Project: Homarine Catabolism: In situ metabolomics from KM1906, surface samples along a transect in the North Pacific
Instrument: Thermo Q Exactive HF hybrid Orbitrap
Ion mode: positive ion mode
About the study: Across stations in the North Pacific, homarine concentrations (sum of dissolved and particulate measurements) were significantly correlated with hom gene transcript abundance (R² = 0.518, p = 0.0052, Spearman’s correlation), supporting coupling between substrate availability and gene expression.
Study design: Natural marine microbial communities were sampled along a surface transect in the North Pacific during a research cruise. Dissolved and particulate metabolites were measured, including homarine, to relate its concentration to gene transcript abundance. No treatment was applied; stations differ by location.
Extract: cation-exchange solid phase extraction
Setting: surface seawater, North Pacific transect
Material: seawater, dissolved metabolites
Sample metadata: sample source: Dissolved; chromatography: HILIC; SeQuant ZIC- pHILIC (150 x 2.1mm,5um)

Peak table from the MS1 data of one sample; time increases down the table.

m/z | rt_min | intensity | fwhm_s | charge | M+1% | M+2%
211.144 | 2.12 | 6.9e4 | 8 | - | - | -
105.045 | 2.12 | 4.2e4 | 20 | - | - | -
182.139 | 2.12 | 4.1e4 | 5 | - | - | -
177.112 | 2.12 | 4.0e4 | 9 | - | - | -
264.115 | 2.12 | 3.4e4 | 4 | - | - | -
288.290 | 2.12 | 3.3e4 | 91 | - | - | -
275.233 | 2.12 | 3.0e4 | 4 | - | - | -
93.045 | 2.12 | 2.5e4 | 21 | - | - | -
313.176 | 2.12 | 2.5e4 | 92 | - | - | -
462.027 | 2.12 | 2.4e4 | 7 | - | - | -
274.213 | 2.12 | 2.4e4 | 5 | - | - | -
227.321 | 2.12 | 2.2e4 | 17 | - | - | -
185.128 | 2.12 | 1.6e4 | 10 | - | - | -
115.089 | 2.14 | 6.4e4 | 6 | - | - | -
212.165 | 2.14 | 5.9e4 | 11 | - | - | -
288.113 | 2.14 | 2.7e4 | 72 | - | - | -
264.160 | 2.14 | 2.3e4 | 21 | - | - | -
304.176 | 2.14 | 2.1e4 | 9 | - | - | -
186.055 | 2.15 | 5.8e4 | 24 | - | - | -
143.118 | 2.15 | 5.7e4 | 8 | - | - | -
134.060 | 2.15 | 4.5e4 | 5 | - | - | -
236.038 | 2.17 | 4.6e4 | 5 | - | - | -
312.041 | 2.17 | 2.8e4 | 28 | - | - | -
72.045 | 2.17 | 2.5e4 | 8 | - | - | -
113.079 | 2.17 | 2.5e4 | 17 | - | - | -
165.139 | 2.17 | 1.8e4 | 17 | - | - | -
206.118 | 2.17 | 1.7e4 | 10 | - | - | -
343.154 | 2.17 | 1.5e4 | 11 | - | - | -
200.165 | 2.18 | 6.9e4 | 16 | - | - | -
122.060 | 2.18 | 5.0e4 | 10 | - | - | -
136.100 | 2.18 | 4.7e4 | 11 | - | - | -
269.958 | 2.18 | 4.5e4 | 4 | - | - | -
140.071 | 2.18 | 4.3e4 | 8 | - | - | -
167.118 | 2.18 | 3.7e4 | 9 | - | - | -
163.087 | 2.18 | 3.0e4 | 10 | - | - | -
240.066 | 2.18 | 2.6e4 | 20 | - | - | -
68.050 | 2.18 | 2.4e4 | 14 | - | - | -
420.332 | 2.18 | 2.0e4 | 7 | - | - | -
388.212 | 2.18 | 1.9e4 | 6 | - | - | -
251.985 | 2.18 | 1.5e4 | 5 | - | - | -
226.084 | 2.20 | 3.8e4 | 5 | - | - | -
136.039 | 2.20 | 3.6e4 | 8 | - | - | -
267.961 | 2.20 | 3.5e4 | 4 | - | - | -
182.154 | 2.22 | 7.0e4 | 9 | - | - | -
131.061 | 2.22 | 3.1e4 | 5 | - | - | -
208.170 | 2.22 | 1.7e4 | 17 | - | - | -
169.102 | 2.23 | 7.8e4 | 5 | - | - | -
234.170 | 2.23 | 7.1e4 | 7 | - | - | -
251.082 | 2.23 | 6.2e4 | 7 | - | - | -
150.085 | 2.23 | 6.1e4 | 5 | - | - | -
195.113 | 2.23 | 5.8e4 | 7 | - | - | -
230.970 | 2.23 | 5.7e4 | 6 | - | - | -
254.046 | 2.23 | 5.4e4 | 6 | - | - | -
316.197 | 2.23 | 4.6e4 | 6 | - | - | -
129.102 | 2.23 | 4.3e4 | 32 | - | - | -
271.996 | 2.23 | 4.2e4 | 6 | - | - | -
251.139 | 2.23 | 3.7e4 | 6 | - | - | -
347.002 | 2.23 | 3.5e4 | 4 | - | - | -
209.129 | 2.23 | 3.4e4 | 9 | - | - | -
165.102 | 2.23 | 3.0e4 | 29 | - | - | -
264.181 | 2.23 | 3.0e4 | 5 | - | - | -
428.276 | 2.23 | 1.7e4 | 14 | - | - | -
220.154 | 2.25 | 7.7e4 | 3 | - | - | -
216.159 | 2.25 | 7.7e4 | 5 | - | - | -
264.066 | 2.25 | 7.7e4 | 17 | - | - | -
256.166 | 2.25 | 7.4e4 | 5 | - | - | -
133.086 | 2.25 | 6.9e4 | 6 | - | - | -
182.118 | 2.25 | 6.9e4 | 32 | - | - | -
265.061 | 2.25 | 6.8e4 | 4 | - | - | -
181.097 | 2.25 | 6.7e4 | 6 | - | - | -
177.055 | 2.25 | 6.7e4 | 7 | - | - | -
160.076 | 2.25 | 6.6e4 | 11 | - | - | -
127.087 | 2.25 | 6.6e4 | 6 | - | - | -
188.128 | 2.25 | 6.3e4 | 18 | - | - | -
137.071 | 2.25 | 6.2e4 | 7 | - | - | -
230.045 | 2.25 | 6.0e4 | 6 | - | - | -
154.086 | 2.25 | 5.8e4 | 10 | - | - | -
183.113 | 2.25 | 5.7e4 | 13 | - | - | -
208.097 | 2.25 | 5.7e4 | 7 | - | - | -
213.123 | 2.25 | 5.7e4 | 5 | - | - | -
142.086 | 2.25 | 5.5e4 | 24 | - | - | -
155.082 | 2.25 | 5.4e4 | 5 | - | - | -
169.097 | 2.25 | 5.4e4 | 6 | - | - | -
267.077 | 2.25 | 5.3e4 | 5 | - | - | -
342.213 | 2.25 | 5.3e4 | 5 | - | - | -
225.135 | 2.25 | 5.2e4 | 6 | - | - | -
173.117 | 2.25 | 5.1e4 | 6 | - | - | -
306.181 | 2.25 | 5.1e4 | 5 | - | - | -
170.060 | 2.25 | 4.8e4 | 5 | - | - | -
346.175 | 2.25 | 4.7e4 | 6 | - | - | -
237.123 | 2.25 | 4.6e4 | 5 | - | - | -
196.097 | 2.25 | 4.5e4 | 5 | - | - | -
167.082 | 2.25 | 4.5e4 | 6 | - | - | -
192.102 | 2.25 | 4.2e4 | 6 | - | - | -
178.086 | 2.25 | 4.0e4 | 23 | - | - | -
193.134 | 2.25 | 4.0e4 | 36 | - | - | -
217.097 | 2.25 | 3.9e4 | 6 | - | - | -
243.134 | 2.25 | 3.9e4 | 9 | - | - | -
141.102 | 2.25 | 3.9e4 | 15 | - | - | -
254.160 | 2.25 | 3.8e4 | 5 | - | - | -
212.128 | 2.25 | 3.8e4 | 5 | - | - | -
238.107 | 2.25 | 3.7e4 | 4 | - | - | -
222.113 | 2.25 | 3.7e4 | 20 | - | - | -
204.123 | 2.25 | 3.6e4 | 13 | - | - | -
210.113 | 2.25 | 3.6e4 | 17 | - | - | -
195.088 | 2.25 | 3.4e4 | 29 | - | - | -
347.181 | 2.25 | 3.3e4 | 6 | - | - | -
244.264 | 2.25 | 3.2e4 | 34 | - | - | -
129.091 | 2.25 | 3.1e4 | 12 | - | - | -
271.957 | 2.25 | 2.8e4 | 5 | - | - | -
263.082 | 2.25 | 2.8e4 | 6 | - | - | -
225.123 | 2.25 | 2.6e4 | 22 | - | - | -
199.108 | 2.25 | 2.6e4 | 7 | - | - | -
228.123 | 2.25 | 2.6e4 | 19 | - | - | -
258.279 | 2.25 | 2.6e4 | 7 | - | - | -
280.175 | 2.26 | 6.1e4 | 4 | - | - | -
169.086 | 2.26 | 6.0e4 | 5 | - | - | -
202.144 | 2.26 | 6.0e4 | 5 | - | - | -
211.108 | 2.26 | 5.8e4 | 6 | - | - | -
315.158 | 2.26 | 4.8e4 | 5 | - | - | -
197.129 | 2.26 | 4.7e4 | 6 | - | - | -
224.128 | 2.26 | 4.4e4 | 5 | - | - | -
158.081 | 2.26 | 4.3e4 | 6 | - | - | -
139.075 | 2.26 | 4.3e4 | 7 | - | - | -
82.066 | 2.26 | 3.8e4 | 22 | - | - | -
164.071 | 2.26 | 3.6e4 | 6 | - | - | -
240.078 | 2.26 | 3.2e4 | 9 | - | - | -
149.071 | 2.26 | 3.2e4 | 6 | - | - | -
184.097 | 2.26 | 3.1e4 | 16 | - | - | -
218.139 | 2.26 | 2.4e4 | 17 | - | - | -
237.066 | 2.26 | 2.4e4 | 6 | - | - | -
315.301 | 2.28 | 7.4e4 | 10 | - | - | -
217.107 | 2.28 | 7.1e4 | 6 | - | - | -
199.050 | 2.28 | 4.1e4 | 6 | - | - | -
173.129 | 2.28 | 3.8e4 | 8 | - | - | -
328.164 | 2.28 | 3.4e4 | 5 | - | - | -
71.050 | 2.28 | 2.5e4 | 33 | - | - | -
230.248 | 2.29 | 6.8e4 | 46 | - | - | -
139.018 | 2.29 | 5.4e4 | 26 | - | - | -
126.075 | 2.29 | 3.3e4 | 13 | - | - | -
138.085 | 2.29 | 2.9e4 | 24 | - | - | -
105.074 | 2.31 | 6.7e4 | 151 | - | - | -
163.050 | 2.31 | 6.4e4 | 11 | - | - | -
212.033 | 2.31 | 2.7e4 | 32 | - | - | -
191.111 | 2.32 | 3.0e4 | 50 | - | - | -
193.095 | 2.32 | 2.5e4 | 28 | - | - | -
234.918 | 2.32 | 2.3e4 | 33 | - | - | -
330.264 | 2.32 | 2.0e4 | 5 | - | - | -
184.108 | 2.32 | 1.8e4 | 12 | - | - | -
243.055 | 2.34 | 3.7e4 | 57 | - | - | -
144.928 | 2.34 | 3.4e4 | 32 | - | - | -
168.946 | 2.34 | 2.6e4 | 27 | - | - | -
284.171 | 2.34 | 2.0e4 | 6 | - | - | -
184.038 | 2.34 | 1.6e4 | 11 | - | - | -
218.937 | 2.35 | 2.3e4 | 33 | - | - | -
208.935 | 2.35 | 2.0e4 | 88 | - | - | -
149.117 | 2.35 | 1.8e4 | 6 | - | - | -
166.975 | 2.35 | 1.4e4 | 13 | - | - | -
226.108 | 2.35 | 1.4e4 | 5 | - | - | -
239.128 | 2.35 | 1.4e4 | 11 | - | - | -
235.081 | 2.37 | 3.3e4 | 67 | - | - | -
60.058 | 2.37 | 2.4e4 | 19 | - | - | -
160.023 | 2.37 | 1.8e4 | 6 | - | - | -
140.959 | 2.37 | 1.6e4 | 8 | - | - | -
128.071 | 2.40 | 2.8e4 | 38 | - | - | -
179.064 | 2.40 | 2.2e4 | 16 | - | - | -
156.991 | 2.40 | 2.1e4 | 92 | - | - | -
445.166 | 2.40 | 2.0e4 | 7 | - | - | -
148.035 | 2.40 | 1.7e4 | 16 | - | - | -
261.144 | 2.40 | 1.6e4 | 18 | - | - | -
239.149 | 2.40 | 1.4e4 | 10 | - | - | -
278.903 | 2.42 | 4.6e4 | 18 | - | - | -
256.059 | 2.42 | 2.2e4 | 37 | - | - | -
126.128 | 2.42 | 1.9e4 | 53 | - | - | -
286.117 | 2.43 | 5.9e4 | 69 | - | - | -
97.992 | 2.43 | 3.3e4 | 28 | - | - | -
157.170 | 2.43 | 3.1e4 | 29 | - | - | -
73.066 | 2.43 | 2.1e4 | 17 | - | - | -
356.881 | 2.43 | 1.7e4 | 23 | - | - | -
141.983 | 2.43 | 1.7e4 | 7 | - | - | -
262.144 | 2.43 | 1.6e4 | 23 | - | - | -
153.077 | 2.43 | 1.5e4 | 7 | - | - | -
164.092 | 2.45 | 1.8e4 | 10 | - | - | -
460.270 | 2.46 | 2.3e4 | 35 | - | - | -
95.019 | 2.46 | 2.2e4 | 81 | - | - | -
428.276 | 2.46 | 1.7e4 | 15 | - | - | -
148.039 | 2.46 | 1.7e4 | 23 | - | - | -
430.025 | 2.46 | 1.5e4 | 7 | - | - | -
552.871 | 2.46 | 1.5e4 | 11 | - | - | -
187.050 | 2.48 | 6.7e4 | 32 | - | - | -
315.191 | 2.48 | 4.3e4 | 28 | - | - | -
72.045 | 2.48 | 3.9e4 | 11 | - | - | -
121.040 | 2.48 | 1.8e4 | 10 | - | - | -
190.069 | 2.48 | 1.6e4 | 14 | - | - | -
157.086 | 2.48 | 1.4e4 | 13 | - | - | -
90.111 | 2.49 | 1.7e4 | 8 | - | - | -
330.264 | 2.49 | 1.6e4 | 11 | - | - | -
202.975 | 2.51 | 6.8e4 | 15 | - | - | -
149.014 | 2.51 | 6.2e4 | 17 | - | - | -
192.096 | 2.51 | 4.1e4 | 31 | - | - | -
103.956 | 2.51 | 3.2e4 | 10 | - | - | -
151.012 | 2.51 | 2.9e4 | 16 | - | - | -
186.066 | 2.51 | 2.2e4 | 23 | - | - | -
130.967 | 2.51 | 2.0e4 | 20 | - | - | -
105.954 | 2.51 | 1.7e4 | 6 | - | - | -
360.181 | 2.51 | 1.7e4 | 61 | - | - | -
183.030 | 2.51 | 1.6e4 | 9 | - | - | -
235.913 | 2.52 | 6.2e4 | 12 | - | - | -
242.968 | 2.52 | 2.9e4 | 12 | - | - | -
128.144 | 2.52 | 2.1e4 | 18 | - | - | -
84.045 | 2.52 | 2.1e4 | 18 | - | - | -
149.117 | 2.52 | 2.0e4 | 20 | - | - | -
202.144 | 2.52 | 1.8e4 | 18 | - | - | -
400.992 | 2.52 | 1.7e4 | 14 | - | - | -
355.935 | 2.54 | 7.5e4 | 18 | - | - | -
244.002 | 2.54 | 2.1e4 | 17 | - | - | -
709.515 | 2.54 | 1.4e4 | 5 | - | - | -
208.181 | 2.56 | 2.3e4 | 52 | - | - | -
170.071 | 2.56 | 2.3e4 | 34 | - | - | -
384.979 | 2.56 | 2.3e4 | 7 | - | - | -
234.134 | 2.56 | 1.8e4 | 20 | - | - | -
203.139 | 2.56 | 1.6e4 | 9 | - | - | -
162.033 | 2.57 | 6.1e4 | 15 | - | - | -
360.248 | 2.57 | 4.1e4 | 31 | - | - | -
329.280 | 2.57 | 3.4e4 | 77 | - | - | -
398.994 | 2.57 | 3.0e4 | 20 | - | - | -
339.088 | 2.57 | 2.5e4 | 86 | - | - | -
151.112 | 2.57 | 1.9e4 | 34 | - | - | -
414.063 | 2.57 | 1.7e4 | 14 | - | - | -
139.075 | 2.57 | 1.7e4 | 22 | - | - | -
179.064 | 2.57 | 1.7e4 | 12 | - | - | -
135.055 | 2.57 | 1.5e4 | 10 | - | - | -
163.039 | 2.59 | 4.5e4 | 15 | - | - | -
184.061 | 2.59 | 2.4e4 | 26 | - | - | -
185.154 | 2.59 | 1.6e4 | 31 | - | - | -
239.128 | 2.59 | 1.5e4 | 35 | - | - | -
105.045 | 2.60 | 3.6e4 | 57 | - | - | -
147.984 | 2.60 | 2.8e4 | 11 | - | - | -
227.201 | 2.60 | 1.5e4 | 20 | - | - | -
184.038 | 2.62 | 1.8e4 | 7 | - | - | -
136.062 | 2.62 | 1.8e4 | 11 | - | - | -
304.248 | 2.62 | 1.6e4 | 14 | - | - | -
273.254 | 2.62 | 1.5e4 | 15 | - | - | -
123.056 | 2.63 | 3.6e4 | 25 | - | - | -
158.097 | 2.63 | 2.1e4 | 81 | - | - | -
343.154 | 2.63 | 1.7e4 | 68 | - | - | -
183.169 | 2.63 | 1.5e4 | 18 | - | - | -
382.130 | 2.63 | 1.5e4 | 4 | - | - | -
131.163 | 2.63 | 1.4e4 | 17 | - | - | -
304.176 | 2.63 | 1.4e4 | 9 | - | - | -
148.059 | 2.65 | 2.9e4 | 31 | - | - | -
84.056 | 2.66 | 5.2e4 | 24 | - | - | -
90.092 | 2.66 | 5.2e4 | 76 | - | - | -
160.097 | 2.66 | 2.0e4 | 9 | - | - | -
101.079 | 2.66 | 1.8e4 | 28 | - | - | -
208.170 | 2.68 | 1.8e4 | 38 | - | - | -
227.316 | 2.68 | 1.7e4 | 7 | - | - | -
121.040 | 2.68 | 1.6e4 | 11 | - | - | -
284.295 | 2.68 | 1.5e4 | 10 | - | - | -
239.149 | 2.68 | 1.4e4 | 11 | - | - | -
302.306 | 2.70 | 1.9e4 | 10 | - | - | -
104.107 | 2.70 | 1.7e4 | 25 | - | - | -
230.065 | 2.70 | 1.7e4 | 10 | - | - | -
383.114 | 2.70 | 1.6e4 | 12 | - | - | -
318.301 | 2.71 | 1.7e4 | 12 | - | - | -
73.040 | 2.71 | 1.6e4 | 52 | - | - | -
342.108 | 2.73 | 4.3e4 | 80 | - | - | -
137.071 | 2.73 | 1.9e4 | 7 | - | - | -
198.066 | 2.73 | 1.7e4 | 20 | - | - | -
60.058 | 2.73 | 1.6e4 | 20 | - | - | -
143.107 | 2.73 | 1.6e4 | 11 | - | - | -
124.097 | 2.74 | 3.9e4 | 19 | - | - | -
270.155 | 2.74 | 2.2e4 | 25 | - | - | -
251.223 | 2.74 | 1.9e4 | 57 | - | - | -
130.065 | 2.74 | 1.8e4 | 11 | - | - | -
191.053 | 2.76 | 2.5e4 | 51 | - | - | -
112.112 | 2.76 | 1.8e4 | 45 | - | - | -
164.971 | 2.76 | 1.8e4 | 11 | - | - | -
133.064 | 2.76 | 1.8e4 | 24 | - | - | -
182.118 | 2.76 | 1.7e4 | 20 | - | - | -
113.079 | 2.76 | 1.5e4 | 38 | - | - | -
157.097 | 2.77 | 2.5e4 | 61 | - | - | -
75.094 | 2.77 | 2.2e4 | 44 | - | - | -
139.112 | 2.77 | 1.9e4 | 15 | - | - | -
139.087 | 2.77 | 1.8e4 | 24 | - | - | -
97.042 | 2.77 | 1.8e4 | 20 | - | - | -
65.027 | 2.77 | 1.4e4 | 17 | - | - | -
140.071 | 2.79 | 3.0e4 | 32 | - | - | -
131.163 | 2.79 | 1.9e4 | 32 | - | - | -
709.516 | 2.79 | 1.7e4 | 7 | - | - | -
521.359 | 2.82 | 1.9e4 | 37 | - | - | -
170.154 | 2.82 | 1.9e4 | 53 | - | - | -
384.146 | 2.82 | 1.4e4 | 7 | - | - | -
239.149 | 2.82 | 1.4e4 | 8 | - | - | -
199.054 | 2.83 | 1.7e4 | 20 | - | - | -
85.051 | 2.83 | 1.6e4 | 21 | - | - | -
124.112 | 2.83 | 1.5e4 | 35 | - | - | -
181.097 | 2.83 | 1.5e4 | 9 | - | - | -
322.910 | 2.85 | 2.1e4 | 136 | - | - | -
253.128 | 2.85 | 1.7e4 | 37 | - | - | -
148.039 | 2.85 | 1.6e4 | 5 | - | - | -
246.243 | 2.85 | 1.5e4 | 20 | - | - | -
263.042 | 2.85 | 1.5e4 | 25 | - | - | -
136.112 | 2.85 | 1.5e4 | 11 | - | - | -
356.280 | 2.87 | 2.3e4 | 51 | - | - | -
183.149 | 2.87 | 2.0e4 | 139 | - | - | -
227.311 | 2.87 | 1.7e4 | 38 | - | - | -
482.405 | 2.87 | 1.6e4 | 13 | - | - | -
108.045 | 2.87 | 1.5e4 | 6 | - | - | -
428.276 | 2.88 | 2.2e4 | 68 | - | - | -
184.038 | 2.88 | 1.8e4 | 28 | - | - | -
176.043 | 2.88 | 1.7e4 | 16 | - | - | -
169.097 | 2.88 | 1.5e4 | 26 | - | - | -
552.871 | 2.90 | 1.9e4 | 13 | - | - | -
340.348 | 2.90 | 1.8e4 | 72 | - | - | -
172.133 | 2.90 | 1.7e4 | 42 | - | - | -
155.045 | 2.91 | 1.7e4 | 7 | - | - | -
213.094 | 2.91 | 1.4e4 | 23 | - | - | -
226.211 | 2.93 | 1.7e4 | 15 | - | - | -
131.090 | 2.93 | 1.6e4 | 24 | - | - | -
153.057 | 2.94 | 2.0e4 | 17 | - | - | -
382.130 | 2.94 | 1.9e4 | 53 | - | - | -
191.013 | 2.94 | 1.9e4 | 21 | - | - | -
194.997 | 2.94 | 1.8e4 | 42 | - | - | -
105.034 | 2.94 | 1.7e4 | 20 | - | - | -
227.201 | 2.94 | 1.5e4 | 19 | - | - | -
109.065 | 2.94 | 1.5e4 | 55 | - | - | -
358.235 | 2.99 | 2.0e4 | 86 | - | - | -
148.097 | 2.99 | 2.0e4 | 24 | - | - | -
113.060 | 3.01 | 2.2e4 | 83 | - | - | -
382.877 | 3.01 | 2.1e4 | 157 | - | - | -
183.102 | 3.01 | 1.6e4 | 9 | - | - | -
210.113 | 3.01 | 1.5e4 | 7 | - | - | -
474.894 | 3.02 | 3.4e4 | 34 | - | - | -
141.983 | 3.02 | 2.2e4 | 111 | - | - | -
126.066 | 3.02 | 2.1e4 | 18 | - | - | -
185.117 | 3.02 | 1.8e4 | 24 | - | - | -
316.188 | 3.02 | 1.6e4 | 10 | - | - | -
273.254 | 3.04 | 1.9e4 | 57 | - | - | -
139.112 | 3.04 | 1.7e4 | 21 | - | - | -
399.891 | 3.04 | 1.7e4 | 44 | - | - | -
537.167 | 3.04 | 1.6e4 | 12 | - | - | -
334.310 | 3.04 | 1.5e4 | 6 | - | - | -
158.081 | 3.05 | 1.5e4 | 24 | - | - | -
391.961 | 3.07 | 2.6e4 | 81 | - | - | -
432.238 | 3.07 | 1.7e4 | 10 | - | - | -
130.065 | 3.07 | 1.5e4 | 24 | - | - | -
258.279 | 3.08 | 1.5e4 | 7 | - | - | -
199.144 | 3.08 | 1.5e4 | 6 | - | - | -
209.154 | 3.08 | 1.5e4 | 32 | - | - | -
302.305 | 3.08 | 1.4e4 | 22 | - | - | -
304.248 | 3.10 | 1.8e4 | 14 | - | - | -
164.034 | 3.10 | 1.5e4 | 25 | - | - | -
162.055 | 3.12 | 2.7e4 | 30 | - | - | -
140.011 | 3.12 | 1.6e4 | 14 | - | - | -
150.128 | 3.12 | 1.5e4 | 6 | - | - | -
105.034 | 3.15 | 1.8e4 | 19 | - | - | -
234.134 | 3.15 | 1.6e4 | 39 | - | - | -
153.066 | 3.15 | 1.5e4 | 8 | - | - | -
262.238 | 3.15 | 1.5e4 | 10 | - | - | -
83.086 | 3.15 | 1.5e4 | 15 | - | - | -
65.027 | 3.16 | 1.7e4 | 7 | - | - | -
139.075 | 3.16 | 1.6e4 | 16 | - | - | -
456.883 | 3.16 | 1.6e4 | 12 | - | - | -
141.066 | 3.20 | 2.0e4 | 46 | - | - | -
399.395 | 3.20 | 1.7e4 | 16 | - | - | -
249.185 | 3.20 | 1.6e4 | 26 | - | - | -
176.071 | 3.21 | 1.5e4 | 18 | - | - | -
200.128 | 3.23 | 1.7e4 | 11 | - | - | -
115.087 | 3.23 | 1.5e4 | 10 | - | - | -
144.081 | 3.23 | 1.5e4 | 19 | - | - | -
239.128 | 3.24 | 1.6e4 | 23 | - | - | -
142.004 | 3.24 | 1.6e4 | 25 | - | - | -
371.327 | 3.24 | 1.4e4 | 30 | - | - | -
108.045 | 3.26 | 1.7e4 | 11 | - | - | -
160.133 | 3.26 | 1.6e4 | 22 | - | - | -
186.066 | 3.28 | 2.6e4 | 38 | - | - | -
192.123 | 3.28 | 1.8e4 | 38 | - | - | -
198.149 | 3.28 | 1.6e4 | 20 | - | - | -
193.095 | 3.28 | 1.6e4 | 12 | - | - | -
136.112 | 3.28 | 1.5e4 | 44 | - | - | -
100.040 | 3.29 | 2.0e4 | 52 | - | - | -
104.107 | 3.29 | 1.9e4 | 12 | - | - | -
140.082 | 3.29 | 1.8e4 | 69 | - | - | -
185.154 | 3.29 | 1.5e4 | 15 | - | - | -
113.071 | 3.31 | 3.7e4 | 33 | - | - | -
127.112 | 3.31 | 1.5e4 | 31 | - | - | -
469.938 | 3.34 | 1.7e4 | 27 | - | - | -
212.165 | 3.34 | 1.7e4 | 30 | - | - | -
304.248 | 3.34 | 1.5e4 | 12 | - | - | -
460.270 | 3.35 | 1.9e4 | 80 | - | - | -
288.253 | 3.35 | 1.9e4 | 34 | - | - | -
258.279 | 3.35 | 1.5e4 | 25 | - | - | -
184.038 | 3.35 | 1.5e4 | 7 | - | - | -
227.212 | 3.35 | 1.5e4 | 8 | - | - | -
229.118 | 3.37 | 2.3e4 | 46 | - | - | -
181.015 | 3.37 | 1.8e4 | 52 | - | - | -
521.359 | 3.37 | 1.7e4 | 10 | - | - | -
168.946 | 3.37 | 1.7e4 | 34 | - | - | -
251.223 | 3.37 | 1.6e4 | 21 | - | - | -
